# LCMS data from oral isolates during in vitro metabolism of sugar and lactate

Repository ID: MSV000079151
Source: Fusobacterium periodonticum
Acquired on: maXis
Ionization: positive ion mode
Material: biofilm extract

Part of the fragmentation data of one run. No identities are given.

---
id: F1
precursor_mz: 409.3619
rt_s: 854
mz: [121.100, 135.005, 136.007, 184.973, 216.918, 221.183, 231.176, 255.216, 264.268, 270.978, 272.043, 283.242, 284.247, 297.144, 318.323, 407.091, 407.362, 409.364]
RelativeIntensity: [62, 196, 75, 66, 66, 66, 85, 66, 69, 64, 74, 61, 62, 64, 70, 69, 130, 1000]

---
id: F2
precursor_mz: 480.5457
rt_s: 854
mz: [144.075, 175.958, 208.961, 226.249, 243.936, 256.263, 274.880, 342.860, 342.989, 399.975, 410.435, 438.160, 443.323, 461.428, 478.442, 478.500, 478.539, 480.550]
RelativeIntensity: [106, 147, 100, 143, 80, 88, 125, 96, 110, 100, 102, 100, 88, 92, 102, 173, 120, 1000]

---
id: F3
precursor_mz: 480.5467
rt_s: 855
mz: [134.997, 173.082, 184.876, 216.925, 233.111, 242.286, 245.103, 256.302, 276.953, 311.928, 324.901, 380.399, 414.265, 438.344, 451.314, 478.261, 478.465, 480.550]
RelativeIntensity: [135, 114, 109, 140, 101, 116, 178, 109, 112, 135, 127, 124, 101, 118, 103, 114, 114, 1000]

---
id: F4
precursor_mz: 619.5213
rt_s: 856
mz: [134.108, 150.124, 173.082, 204.967, 271.207, 311.306, 347.233, 359.232, 413.980, 475.998, 477.988, 480.845, 481.897, 495.049, 584.383, 616.488, 617.486, 619.527]
RelativeIntensity: [341, 931, 353, 393, 422, 353, 364, 364, 486, 474, 601, 387, 353, 451, 353, 1000, 572, 994]

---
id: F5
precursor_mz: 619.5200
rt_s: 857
mz: [97.101, 157.062, 187.112, 264.274, 309.298, 312.998, 329.961, 331.285, 338.350, 457.981, 477.983, 616.448, 616.494, 616.531, 617.386, 617.426, 617.466, 619.521]
RelativeIntensity: [294, 343, 290, 245, 310, 253, 502, 282, 282, 278, 359, 278, 326, 257, 298, 314, 894, 1000]

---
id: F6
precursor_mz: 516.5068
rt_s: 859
mz: [82.883, 135.003, 136.970, 150.126, 158.964, 226.954, 243.943, 270.975, 283.252, 346.997, 353.264, 358.302, 387.368, 402.364, 476.514, 479.348, 514.547, 516.513]
RelativeIntensity: [117, 87, 87, 110, 108, 229, 187, 96, 98, 113, 106, 104, 93, 100, 91, 87, 234, 1000]

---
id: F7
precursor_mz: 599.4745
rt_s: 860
mz: [135.003, 136.126, 150.132, 226.947, 271.988, 299.166, 315.192, 338.226, 362.936, 414.373, 430.918, 465.028, 475.380, 562.581, 596.437, 597.325, 597.388, 597.468]
RelativeIntensity: [179, 182, 175, 358, 216, 175, 299, 192, 175, 186, 192, 206, 213, 196, 234, 203, 241, 1000]

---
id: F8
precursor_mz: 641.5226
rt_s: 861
mz: [135.004, 150.127, 175.125, 200.949, 231.098, 242.161, 311.198, 331.234, 359.180, 437.873, 505.852, 510.561, 573.485, 599.482, 600.486, 639.427, 639.505, 641.532]
RelativeIntensity: [181, 938, 209, 201, 178, 198, 173, 176, 173, 262, 181, 192, 223, 440, 248, 276, 401, 1000]

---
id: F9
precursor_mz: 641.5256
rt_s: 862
mz: [135.004, 135.106, 150.128, 237.059, 267.151, 311.194, 337.332, 354.244, 355.069, 359.212, 511.551, 598.399, 599.474, 599.568, 601.490, 638.433, 639.412, 641.531]
RelativeIntensity: [232, 129, 147, 133, 125, 118, 120, 133, 120, 284, 133, 141, 222, 133, 197, 139, 145, 1000]

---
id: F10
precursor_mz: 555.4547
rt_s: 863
mz: [184.116, 185.141, 211.153, 213.167, 216.928, 226.952, 238.926, 265.965, 336.927, 404.925, 418.929, 420.890, 516.507, 518.506, 552.572, 552.637, 553.346, 555.460]
RelativeIntensity: [42, 63, 48, 40, 45, 46, 43, 76, 42, 42, 40, 68, 91, 43, 107, 88, 52, 1000]

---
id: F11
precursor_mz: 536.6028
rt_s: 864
mz: [131.088, 226.946, 229.111, 252.267, 264.267, 265.959, 268.294, 269.311, 274.979, 280.290, 285.292, 285.341, 336.924, 401.935, 492.544, 495.004, 533.474, 534.556]
RelativeIntensity: [333, 376, 376, 315, 401, 1000, 339, 407, 321, 395, 309, 339, 383, 413, 358, 321, 432, 457]

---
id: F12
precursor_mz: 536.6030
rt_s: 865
mz: [129.987, 158.963, 210.124, 226.951, 254.273, 265.959, 282.321, 284.150, 284.299, 285.291, 304.972, 326.340, 362.928, 403.948, 467.905, 492.550, 493.564, 536.609]
RelativeIntensity: [405, 137, 127, 169, 169, 239, 159, 154, 301, 174, 152, 144, 134, 127, 137, 219, 199, 1000]

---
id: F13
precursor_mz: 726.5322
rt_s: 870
mz: [97.103, 134.999, 150.125, 151.132, 164.017, 185.995, 200.957, 252.878, 306.280, 339.280, 362.934, 420.895, 462.292, 587.532, 634.877, 683.524, 699.497, 726.542]
RelativeIntensity: [107, 186, 99, 168, 140, 99, 180, 99, 109, 133, 192, 105, 171, 103, 125, 103, 107, 1000]

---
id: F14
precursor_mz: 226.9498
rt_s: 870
mz: [109.104, 133.075, 158.961, 160.949, 167.145, 169.182, 183.091, 184.164, 184.206, 185.208, 198.129, 210.098, 210.118, 211.109, 213.103, 225.196]
RelativeIntensity: [1000, 844, 584, 467, 818, 740, 532, 675, 623, 740, 662, 870, 584, 727, 714, 532]

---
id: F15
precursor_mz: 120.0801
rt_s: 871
mz: [103.954, 106.065, 107.073, 120.083]
RelativeIntensity: [757, 315, 1000, 522]

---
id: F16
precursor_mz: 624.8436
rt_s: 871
mz: [150.124, 158.961, 200.953, 216.920, 310.278, 331.944, 351.970, 352.893, 354.894, 362.918, 373.966, 401.935, 420.890, 427.222, 475.990, 558.010, 622.028, 623.043]
RelativeIntensity: [458, 284, 274, 153, 191, 150, 141, 181, 148, 169, 138, 150, 191, 138, 141, 136, 1000, 229]
